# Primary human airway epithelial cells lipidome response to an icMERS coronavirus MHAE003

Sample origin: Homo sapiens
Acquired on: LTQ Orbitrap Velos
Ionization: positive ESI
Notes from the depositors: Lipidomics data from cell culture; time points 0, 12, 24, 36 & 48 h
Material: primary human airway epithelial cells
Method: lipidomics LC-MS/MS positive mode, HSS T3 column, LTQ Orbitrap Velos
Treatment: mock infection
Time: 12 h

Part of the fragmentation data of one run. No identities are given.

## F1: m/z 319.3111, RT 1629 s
m/z, intensidad
109.1059, 8
135.1786, 7
150.1590, 4
151.1764, 13
163.0854, 8
175.1994, 5
179.1516, 10
203.2320, 11
247.2455, 4
249.2888, 12
273.2307, 37
291.2254, 5
300.3607, 18
301.3263, 100

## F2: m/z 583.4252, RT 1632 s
m/z, intensidad
311.3613, 59
445.6642, 8
498.5252, 11
501.5767, 11
519.6730, 30
520.7227, 15
523.5723, 19
525.5142, 17
527.1446, 41
537.6678, 28
538.6378, 21
540.6978, 9
541.4474, 10
548.6011, 8
564.5845, 27
565.5668, 100
566.6600, 39
574.8988, 11

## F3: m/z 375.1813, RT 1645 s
m/z, intensidad
149.1217, 6
167.1785, 6
207.1702, 5
221.2517, 7
249.2427, 7
263.2902, 5
277.3347, 7
291.3602, 10
357.4292, 100
358.0836, 10

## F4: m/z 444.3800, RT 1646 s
m/z, intensidad
213.2441, 5
242.1843, 6
286.3170, 7
297.3430, 11
325.3885, 19
338.3079, 6
351.3105, 4
352.4007, 10
380.8875, 5
381.6610, 21
383.7281, 7
384.7043, 12
394.4224, 6
408.4037, 9
409.9753, 8
411.4492, 7
414.6657, 15
426.4600, 100

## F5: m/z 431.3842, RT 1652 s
m/z, intensidad
244.1720, 100
244.9900, 13
343.1974, 14

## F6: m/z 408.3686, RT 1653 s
m/z, intensidad
221.2473, 81
249.2475, 29
250.2617, 100
251.0914, 5
266.2915, 65
294.3024, 5
334.4062, 10
362.4327, 75
363.3625, 33
372.7477, 5
391.4624, 97
406.4294, 34

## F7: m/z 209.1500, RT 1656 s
m/z, intensidad
95.1268, 13
121.0410, 5
135.1813, 5
149.1497, 35
152.1425, 7
153.1817, 8
163.1775, 24
167.1372, 18
173.2213, 100

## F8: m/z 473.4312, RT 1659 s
m/z, intensidad
328.3321, 4
371.7593, 4
377.4437, 4
399.6855, 5
410.6775, 5
414.4442, 9
415.4866, 16
417.3398, 87
418.3066, 12
427.6701, 7
429.5043, 6
445.6586, 7
455.5210, 100
456.5532, 47
465.1963, 4

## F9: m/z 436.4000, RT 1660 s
m/z, intensidad
391.4518, 100
418.4929, 8

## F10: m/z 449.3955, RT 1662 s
m/z, intensidad
109.1012, 5
294.3154, 81
295.3188, 100
337.2709, 10
351.3243, 5
449.3970, 58

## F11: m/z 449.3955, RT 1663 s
m/z, intensidad
225.2172, 5
296.2585, 5
333.4130, 6
389.4712, 12
391.4644, 14
413.4853, 18
430.7130, 4
431.5026, 100
432.4022, 14
433.2208, 23

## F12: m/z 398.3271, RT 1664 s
m/z, intensidad
151.1923, 26
165.2000, 100
191.2002, 97
192.1595, 30
209.2084, 17
307.3340, 68
335.4142, 78
382.7663, 39

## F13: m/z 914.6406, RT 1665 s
m/z, intensidad
896.9036, 6
897.8657, 100

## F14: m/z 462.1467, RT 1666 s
m/z, intensidad
417.4332, 14
445.3105, 100
446.0680, 4

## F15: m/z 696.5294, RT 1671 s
m/z, intensidad
171.1768, 40
227.2668, 100
678.8324, 9
679.6977, 15

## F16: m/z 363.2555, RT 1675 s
m/z, intensidad
99.0955, 29
149.0632, 17
247.1293, 100
265.1758, 20
279.2703, 5
305.3709, 6
327.3531, 4
345.3769, 36

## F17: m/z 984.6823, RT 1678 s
m/z, intensidad
199.2525, 21
227.2780, 100
228.0431, 7
331.3570, 4
359.4413, 5
487.5472, 6
531.6061, 4
949.9368, 4
966.9857, 9
967.9343, 52

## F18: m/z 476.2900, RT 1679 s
m/z, intensidad
109.1012, 10
133.0858, 14
139.0755, 8
149.1314, 8
151.1471, 5
177.1128, 6
195.1379, 33
255.2318, 6
295.2626, 13
309.2789, 100
357.2455, 8
364.2816, 7
385.2376, 79
403.2043, 5
420.2336, 8
457.4021, 12
458.4048, 11
476.2924, 8

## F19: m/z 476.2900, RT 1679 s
m/z, intensidad
441.3376, 20
457.6733, 6
458.7311, 13
459.5409, 100

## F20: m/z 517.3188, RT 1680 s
m/z, intensidad
311.3858, 14
359.3586, 6
377.4668, 8
391.3812, 12
395.4860, 7
415.4604, 7
432.3834, 7
435.6924, 9
442.9818, 5
457.4814, 11
461.5034, 22
471.7076, 6
473.5546, 8
475.4951, 8
481.5458, 10
482.4696, 9
485.4500, 8
499.5857, 100

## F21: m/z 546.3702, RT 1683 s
m/z, intensidad
434.3200, 4
459.5222, 46
461.5045, 5
483.5738, 8
486.5007, 6
511.6962, 9
516.8755, 4
527.6636, 15
528.5925, 45
529.6056, 100
537.2930, 18

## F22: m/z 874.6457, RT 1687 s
m/z, intensidad
312.0404, 5
443.4538, 6
689.8885, 19
857.1243, 14
857.8760, 100

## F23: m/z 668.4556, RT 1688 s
m/z, intensidad
138.1323, 12
210.2271, 100
210.9247, 11
568.0187, 5
594.5723, 12
595.7360, 6
601.5463, 11
650.5082, 8

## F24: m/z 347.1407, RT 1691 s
m/z, intensidad
165.0966, 5
206.2639, 5
291.1812, 100
292.1315, 5
329.3980, 25

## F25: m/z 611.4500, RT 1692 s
m/z, intensidad
149.0448, 12
199.1325, 10
213.1482, 11
221.0840, 18
222.0845, 9
239.0946, 13
281.0502, 7
282.0511, 6
285.0102, 11
286.0102, 8
299.0617, 15
300.0616, 12
309.2785, 27
355.0699, 68
356.0703, 100
415.0347, 6
416.0368, 11
419.9945, 6

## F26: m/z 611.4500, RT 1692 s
m/z, intensidad
355.1711, 35
356.1839, 50
357.2021, 8
571.2849, 5
578.3625, 4
587.2231, 8
593.8168, 10
594.6356, 100
595.5831, 6

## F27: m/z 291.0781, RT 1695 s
m/z, intensidad
81.0847, 17
121.1105, 32
121.9582, 15
123.9538, 17
165.1909, 59
169.1563, 43
197.2348, 33
216.2567, 14
235.2541, 52
243.8098, 15
249.2942, 39
255.2961, 29
256.2888, 16
259.1453, 22
263.2064, 79
264.1039, 21
272.3282, 43
274.2643, 100

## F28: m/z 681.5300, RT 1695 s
m/z, intensidad
102.0677, 4
117.0910, 8
124.0806, 5
131.0703, 5
133.0859, 58
177.1118, 21
184.0735, 10
221.1381, 5
510.3690, 23
594.4256, 100
681.5358, 19

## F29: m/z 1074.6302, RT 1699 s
m/z, intensidad
265.3000, 4
549.5652, 25
833.6809, 100
987.9410, 6
989.7048, 9
1015.0707, 4
1038.2661, 10
1039.0518, 4
1056.4163, 7
1057.4187, 9
1058.0367, 7

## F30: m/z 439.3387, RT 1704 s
m/z, intensidad
197.2171, 15
295.3283, 12
379.4674, 48
383.4377, 100
411.6857, 12
422.4217, 40

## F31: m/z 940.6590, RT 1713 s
m/z, intensidad
199.2117, 94
243.2967, 6
331.3298, 10
340.1102, 6
359.3995, 7
459.4156, 7
487.4813, 9
503.5018, 8
531.5307, 8
566.3160, 100
567.3208, 6
584.4282, 7
697.5522, 4
725.6927, 6
923.3029, 40
923.9203, 68

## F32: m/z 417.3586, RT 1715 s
m/z, intensidad
119.1171, 5
129.0898, 6
131.0715, 11
149.1558, 22
167.1385, 100
269.3337, 8
361.3201, 19
381.4263, 16
398.4709, 5
399.4474, 54
400.4185, 4

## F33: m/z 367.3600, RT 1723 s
m/z, intensidad
97.1365, 36
111.0901, 65
123.1172, 100
153.1944, 15
163.2108, 14
193.2361, 91
212.9923, 15
227.1985, 13
309.2920, 23
348.7098, 27

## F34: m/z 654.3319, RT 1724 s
m/z, intensidad
106.9100, 2
133.0853, 4
171.1377, 54
172.1412, 26
173.1432, 6
227.2001, 47
228.2037, 30
229.2060, 9
297.2778, 3
597.2750, 3
598.2765, 6
637.3036, 12
654.3391, 100

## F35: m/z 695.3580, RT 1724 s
m/z, intensidad
102.1278, 100
481.2485, 7
499.2603, 8
537.3126, 10
555.3229, 12
583.3177, 4
593.3739, 6
611.3857, 6
639.3805, 9

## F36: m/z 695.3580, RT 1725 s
m/z, intensidad
481.4658, 6
537.5204, 24
571.6518, 6
593.5002, 95
594.6193, 44
595.6822, 30
596.7142, 8
597.6309, 25
611.5498, 7
621.4540, 7
634.7216, 7
635.7225, 11
637.6428, 11
639.6342, 100
659.6608, 6
676.5800, 9
677.5674, 60
678.4756, 6

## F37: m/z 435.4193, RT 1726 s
m/z, intensidad
109.1158, 44
111.1447, 9
123.1267, 36
137.1231, 19
149.1644, 9
151.1913, 100
165.1729, 26
179.2199, 12
191.2421, 21
193.2442, 38
211.1475, 7
237.2680, 7
320.9915, 9
323.1565, 14
325.1203, 9
379.4624, 16
416.4753, 8
418.4321, 32

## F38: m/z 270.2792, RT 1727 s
m/z, intensidad
210.2430, 19
252.1956, 100
253.2979, 51

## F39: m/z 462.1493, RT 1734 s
m/z, intensidad
417.5104, 6
445.1902, 100

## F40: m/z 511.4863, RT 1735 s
m/z, intensidad
385.3111, 49
426.3793, 26
427.5008, 69
437.5286, 31
438.7058, 83
447.8831, 32
448.6781, 40
449.8561, 23
451.3995, 88
453.5356, 100
454.5569, 38
455.5397, 71
465.6746, 45
466.6985, 59
468.3935, 37
469.4351, 34
479.7414, 29
503.0475, 55

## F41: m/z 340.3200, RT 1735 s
m/z, intensidad
298.3105, 100
340.3248, 74

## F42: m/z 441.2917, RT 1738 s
m/z, intensidad
385.2293, 100
441.2918, 49

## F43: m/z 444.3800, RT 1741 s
m/z, intensidad
109.0400, 6
179.1579, 5
188.2137, 5
224.2263, 29
312.3126, 5
318.3098, 29
322.4010, 5
359.3201, 12
371.0818, 12
387.4096, 45
388.4237, 100
398.6556, 18
399.4673, 18
409.4528, 8
416.3741, 5
425.8850, 24
427.4541, 82
428.1197, 5

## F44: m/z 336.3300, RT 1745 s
m/z, intensidad
139.1154, 7
175.2158, 7
192.2072, 18
206.1834, 20
206.9620, 9
220.2600, 10
238.2868, 8
276.3381, 6
278.2169, 4
279.2842, 7
290.3646, 4
300.7011, 6
318.3810, 100

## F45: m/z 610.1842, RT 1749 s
m/z, intensidad
149.0448, 45
167.0554, 17
221.0841, 52
225.0426, 6
239.0947, 33
266.9990, 4
268.9782, 4
281.0511, 26
285.0095, 100
297.2790, 8
299.0617, 52
344.9765, 17
355.0698, 99
400.9848, 21
415.0365, 10
418.9952, 22

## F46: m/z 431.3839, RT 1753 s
m/z, intensidad
163.1676, 8
173.1673, 14
193.1892, 6
198.2309, 9
209.1868, 9
226.2571, 5
227.2282, 11
228.2591, 44
229.1061, 5
244.1945, 100
272.3043, 5
319.0586, 4
320.9757, 12
340.3399, 5
343.1384, 19
386.4473, 4
413.4052, 18

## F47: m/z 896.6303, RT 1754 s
m/z, intensidad
199.2236, 61
199.9180, 5
227.2870, 100
227.9185, 10
487.4652, 6
879.1997, 11
879.9088, 34

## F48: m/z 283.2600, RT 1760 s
m/z, intensidad
82.9952, 35
139.1820, 29
155.9669, 22
157.1786, 27
183.9826, 40
199.2555, 100
200.0447, 28
209.2091, 50
223.2777, 70

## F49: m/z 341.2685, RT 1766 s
m/z, intensidad
93.1203, 5
99.1251, 12
117.0872, 80
118.0959, 33
170.1826, 5
224.1178, 6
230.2741, 100
239.1776, 7
258.2444, 5
281.2692, 26
299.3548, 12
326.2576, 15

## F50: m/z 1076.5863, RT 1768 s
m/z, intensidad
285.3114, 4
341.3732, 5
419.4174, 5
475.5001, 4
569.6456, 9
625.5437, 10
741.7153, 11
755.7538, 7
759.6527, 18
775.7264, 8
909.7832, 21
947.8590, 7
1003.9340, 10
1041.8970, 15
1059.8043, 100

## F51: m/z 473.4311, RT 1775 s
m/z, intensidad
225.1889, 14
347.3683, 12
351.4082, 5
361.4366, 7
375.4505, 4
388.4343, 5
410.4490, 5
413.3499, 14
414.4071, 8
415.4845, 5
416.5045, 7
417.3764, 100
418.4439, 9
419.3835, 5
428.4382, 12
437.4759, 7
455.4623, 89
456.4140, 37

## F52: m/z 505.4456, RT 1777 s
m/z, intensidad
281.2626, 27
351.4262, 5
393.4186, 100
487.4959, 4

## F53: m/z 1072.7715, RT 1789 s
m/z, intensidad
135.1168, 4
199.1326, 14
213.1482, 50
225.1481, 15
309.2787, 100

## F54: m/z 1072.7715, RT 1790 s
m/z, intensidad
225.2797, 6
309.3481, 100
310.2104, 4
335.3334, 6
397.4684, 4
441.5025, 7
1009.0016, 10
1023.8988, 44

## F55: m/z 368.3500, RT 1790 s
m/z, intensidad
95.0857, 5
97.1013, 5
109.1013, 6
123.1169, 5
295.2998, 8
326.3415, 11
340.3576, 100

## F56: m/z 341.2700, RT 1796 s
m/z, intensidad
117.1366, 54
163.1821, 13
177.2038, 36
179.2090, 24
183.2361, 21
191.1034, 14
211.2613, 13
227.1935, 12
229.2859, 67
241.3008, 17
243.2360, 30
268.0975, 42
281.3285, 100
284.1317, 12
286.1081, 30
309.3412, 37
312.6970, 11
325.1893, 14

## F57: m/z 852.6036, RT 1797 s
m/z, intensidad
199.2073, 61
227.2542, 100
228.0145, 4
459.4332, 5
487.4991, 4
834.9170, 8
835.8058, 43

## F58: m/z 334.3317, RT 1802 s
m/z, intensidad
137.1576, 4
236.2625, 10
249.2917, 4
264.3331, 14
274.3068, 7
278.3468, 18
316.3606, 64
317.3829, 100

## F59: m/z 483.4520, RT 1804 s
m/z, intensidad
227.2472, 6
255.3036, 16
297.2997, 11
317.1604, 6
339.2014, 8
369.2068, 7
370.3650, 5
398.4262, 7
399.6553, 5
409.4787, 6
423.4940, 17
426.6960, 6
437.7612, 12
440.4453, 5
447.5293, 12
465.4465, 100
466.5370, 57
474.4008, 7

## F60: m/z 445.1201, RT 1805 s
m/z, intensidad
341.1974, 5
427.5232, 13
429.2578, 100

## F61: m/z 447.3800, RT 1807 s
m/z, intensidad
387.3228, 5
430.4679, 10
431.2977, 100

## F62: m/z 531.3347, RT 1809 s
m/z, intensidad
309.1606, 18
418.2897, 8
419.1959, 7
441.2554, 10
443.2322, 5
475.2601, 100

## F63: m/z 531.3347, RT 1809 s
m/z, intensidad
418.4484, 7
441.5121, 5
446.4608, 5
475.4193, 100
476.4953, 5

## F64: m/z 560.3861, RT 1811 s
m/z, intensidad
419.4424, 7
448.7208, 6
473.4397, 100
475.3568, 12
479.7260, 7
497.3948, 17
499.7349, 10
501.5257, 9
502.4949, 14
503.3752, 7
504.6532, 7
515.5479, 8
516.5239, 15
524.5773, 10
525.4921, 12
541.5535, 36
542.5886, 83
543.5490, 64

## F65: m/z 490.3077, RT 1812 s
m/z, intensidad
378.4586, 6
416.1480, 8
427.3820, 8
430.4973, 5
434.4115, 14
445.5194, 5
471.6613, 9
472.4867, 100
473.4470, 32

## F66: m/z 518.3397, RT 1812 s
m/z, intensidad
361.1564, 15
417.2185, 100
473.2814, 60

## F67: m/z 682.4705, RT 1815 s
m/z, intensidad
210.2274, 100
210.8321, 10
664.5967, 5
670.9785, 21

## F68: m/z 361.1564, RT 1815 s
m/z, intensidad
119.0638, 9
137.0741, 19
263.1251, 9
299.3529, 4
305.1987, 100
307.1505, 12
319.1835, 10
343.3848, 20

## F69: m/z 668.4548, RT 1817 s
m/z, intensidad
195.0585, 11
196.2082, 100
610.6896, 10
650.5573, 9

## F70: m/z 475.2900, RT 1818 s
m/z, intensidad
417.3937, 14
418.3615, 94
419.3410, 100
457.5327, 4
458.4579, 18

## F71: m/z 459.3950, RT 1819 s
m/z, intensidad
357.6710, 5
375.2934, 4
385.1267, 4
386.2895, 7
396.3681, 8
399.4744, 18
403.3394, 100
404.0966, 6
413.7985, 9
415.4882, 12
416.3113, 5
431.6732, 6
440.8860, 7
442.4561, 37

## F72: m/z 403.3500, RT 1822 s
m/z, intensidad
106.9163, 7
149.0599, 6
258.7574, 6
271.7860, 5
284.1242, 7
348.8850, 6
354.7502, 6
372.2126, 5
385.3373, 88
403.3478, 100

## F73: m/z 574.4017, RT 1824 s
m/z, intensidad
462.6729, 25
473.4080, 31
474.5397, 33
475.4884, 31
489.2680, 16
513.5228, 18
514.3572, 13
515.5489, 68
516.5181, 25
517.5894, 17
519.0186, 42
529.6123, 13
538.5075, 13
539.4967, 16
555.7711, 25
556.6492, 100
557.5850, 37
565.7527, 17

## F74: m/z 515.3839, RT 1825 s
m/z, intensidad
205.1704, 6
333.3185, 8
375.2464, 6
389.3527, 10
413.4570, 6
417.4797, 8
418.7867, 5
430.3618, 8
455.3737, 23
456.1813, 7
457.4987, 16
459.4117, 40
471.3775, 13
473.5010, 8
497.4863, 100
498.4366, 25
499.4175, 5
506.4572, 9
